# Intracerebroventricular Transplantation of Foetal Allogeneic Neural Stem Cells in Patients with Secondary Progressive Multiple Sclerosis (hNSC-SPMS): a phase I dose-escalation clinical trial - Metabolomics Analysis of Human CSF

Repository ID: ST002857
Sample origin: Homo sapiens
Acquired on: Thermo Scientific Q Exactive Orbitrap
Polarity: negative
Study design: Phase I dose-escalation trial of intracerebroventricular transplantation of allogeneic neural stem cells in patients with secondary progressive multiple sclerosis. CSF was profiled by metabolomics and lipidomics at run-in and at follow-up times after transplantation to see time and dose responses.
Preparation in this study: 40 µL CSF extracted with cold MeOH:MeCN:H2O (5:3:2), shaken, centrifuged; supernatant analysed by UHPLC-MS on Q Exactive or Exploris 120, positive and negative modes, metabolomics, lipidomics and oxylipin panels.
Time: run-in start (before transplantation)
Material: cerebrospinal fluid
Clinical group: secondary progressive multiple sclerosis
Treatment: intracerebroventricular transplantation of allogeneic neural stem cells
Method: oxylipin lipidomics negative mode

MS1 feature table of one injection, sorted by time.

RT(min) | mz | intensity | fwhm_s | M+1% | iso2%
0.64 | 644.6424 | 2.4e5 | 2 | - | -
0.64 | 213.0488 | 2.4e5 | 3 | - | -
0.64 | 324.8228 | 2.2e5 | 5 | - | -
0.64 | 342.9135 | 2.0e5 | 2 | - | -
0.64 | 274.9263 | 1.9e5 | 3 | - | -
0.64 | 350.8113 | 1.9e5 | 3 | - | -
0.64 | 270.9800 | 1.6e5 | 2 | - | -
0.64 | 164.9263 | 1.5e5 | 3 | - | -
0.64 | 326.8200 | 1.4e5 | 3 | - | -
0.64 | 606.6520 | 1.4e5 | 2 | - | -
0.64 | 488.7359 | 1.2e5 | 2 | - | -
0.64 | 122.9507 | 1.2e5 | 3 | - | -
0.64 | 304.8328 | 1.1e5 | 2 | - | -
0.64 | 268.8612 | 1.1e5 | 2 | - | -
0.65 | 390.8435 | 2.9e5 | 6 | - | -
0.65 | 704.5990 | 2.9e5 | 2 | - | -
0.65 | 596.6225 | 2.9e5 | 3 | - | -
0.65 | 120.9535 | 2.5e5 | 5 | - | -
0.65 | 594.6249 | 2.4e5 | 4 | - | -
0.65 | 260.9634 | 2.4e5 | 3 | - | -
0.65 | 388.8464 | 2.3e5 | 6 | - | -
0.65 | 754.5263 | 2.1e5 | 3 | - | -
0.65 | 756.5234 | 2.1e5 | 3 | - | -
0.65 | 634.6132 | 1.9e5 | 4 | - | -
0.65 | 468.7257 | 1.9e5 | 3 | - | -
0.65 | 766.5508 | 1.9e5 | 2 | - | -
0.65 | 208.9049 | 1.8e5 | 5 | - | -
0.65 | 598.6213 | 1.8e5 | 2 | - | -
0.65 | 164.9085 | 1.8e5 | 4 | - | -
0.65 | 478.7071 | 1.8e5 | 4 | - | -
0.65 | 622.6775 | 1.6e5 | 3 | - | -
0.65 | 574.7487 | 1.5e5 | 2 | - | -
0.65 | 586.6402 | 1.3e5 | 2 | - | -
0.65 | 682.6321 | 1.3e5 | 3 | - | -
0.65 | 643.6226 | 9.3e4 | 2 | - | -
0.65 | 266.8642 | 2.9e5 | 4 | - | -
0.65 | 642.6006 | 2.8e5 | 5 | - | -
0.65 | 700.5594 | 2.3e5 | 4 | - | -
0.65 | 538.6630 | 1.9e5 | 3 | - | -
0.65 | 296.8008 | 1.8e5 | 5 | - | -
0.65 | 536.6661 | 1.8e5 | 4 | - | -
0.65 | 147.9853 | 1.7e5 | 6 | - | -
0.65 | 624.6749 | 1.7e5 | 6 | - | -
0.65 | 322.8257 | 1.7e5 | 3 | - | -
0.65 | 662.5731 | 1.7e5 | 3 | - | -
0.65 | 448.8019 | 1.7e5 | 6 | - | -
0.65 | 480.7046 | 1.6e5 | 3 | - | -
0.65 | 657.5591 | 1.5e5 | 3 | - | -
0.66 | 694.5702 | 3.1e5 | 4 | - | -
0.66 | 294.8037 | 3.0e5 | 6 | - | -
0.66 | 292.8068 | 2.4e5 | 6 | - | -
0.66 | 658.5559 | 2.0e5 | 2 | - | -
0.66 | 627.5806 | 2.0e5 | 4 | - | -
0.66 | 590.5889 | 1.8e5 | 5 | - | -
0.66 | 633.5936 | 1.7e5 | 2 | - | -
0.66 | 646.5531 | 1.7e5 | 3 | - | -
0.66 | 626.5599 | 1.7e5 | 3 | - | -
0.66 | 564.7192 | 1.7e5 | 7 | - | -
0.66 | 744.4979 | 2.7e5 | 5 | - | -
0.66 | 748.4911 | 2.6e5 | 5 | - | -
0.66 | 252.9012 | 2.6e5 | 4 | - | -
0.66 | 634.5688 | 2.1e5 | 6 | - | -
0.66 | 518.6523 | 2.0e5 | 6 | - | -
0.66 | 672.6805 | 1.6e5 | 6 | - | -
0.66 | 258.8324 | 1.6e5 | 5 | - | -
0.66 | 636.5679 | 1.6e5 | 3 | - | -
0.66 | 654.5817 | 1.1e5 | 3 | - | -
0.66 | 532.6295 | 1.1e5 | 3 | - | -
0.67 | 647.1286 | 3.0e5 | 11 | 55 | -
0.67 | 554.7663 | 3.0e5 | 7 | - | -
0.67 | 574.1093 | 3.0e5 | 10 | - | -
0.67 | 492.8135 | 2.3e5 | 6 | - | -
0.67 | 670.6847 | 2.1e5 | 7 | - | -
0.67 | 622.5659 | 2.1e5 | 4 | - | -
0.67 | 644.5539 | 2.0e5 | 4 | - | -
0.67 | 711.5012 | 1.8e5 | 1 | - | -
0.67 | 702.5113 | 1.8e5 | 3 | - | -
0.67 | 588.5916 | 3.1e5 | 5 | - | -
0.67 | 625.5615 | 3.1e5 | 4 | - | -
0.67 | 596.5822 | 3.0e5 | 3 | - | -
0.67 | 593.5861 | 2.7e5 | 3 | - | -
0.67 | 681.5248 | 2.7e5 | 3 | 50 | 83
0.67 | 530.6315 | 2.7e5 | 4 | - | -
0.67 | 582.5564 | 2.6e5 | 4 | - | -
0.67 | 599.5994 | 2.2e5 | 3 | - | -
0.67 | 194.9724 | 2.2e5 | 5 | - | -
0.67 | 423.0740 | 2.1e5 | 7 | - | -
0.67 | 400.7381 | 2.0e5 | 4 | - | -
0.67 | 254.8381 | 2.0e5 | 6 | - | -
0.67 | 254.8984 | 1.7e5 | 4 | - | -
0.67 | 662.5275 | 1.3e5 | 3 | - | -
0.67 | 752.5310 | 1.3e5 | 3 | - | -
0.67 | 242.8723 | 1.2e5 | 2 | - | -
0.68 | 624.5841 | 2.8e5 | 5 | - | -
0.68 | 314.7942 | 2.8e5 | 5 | - | -
0.68 | 652.5447 | 2.8e5 | 4 | - | -
0.68 | 256.8353 | 2.8e5 | 5 | - | -
0.68 | 112.9218 | 2.7e5 | 4 | - | -
0.68 | 612.7252 | 2.4e5 | 8 | - | -
0.68 | 733.4695 | 2.2e5 | 4 | - | -
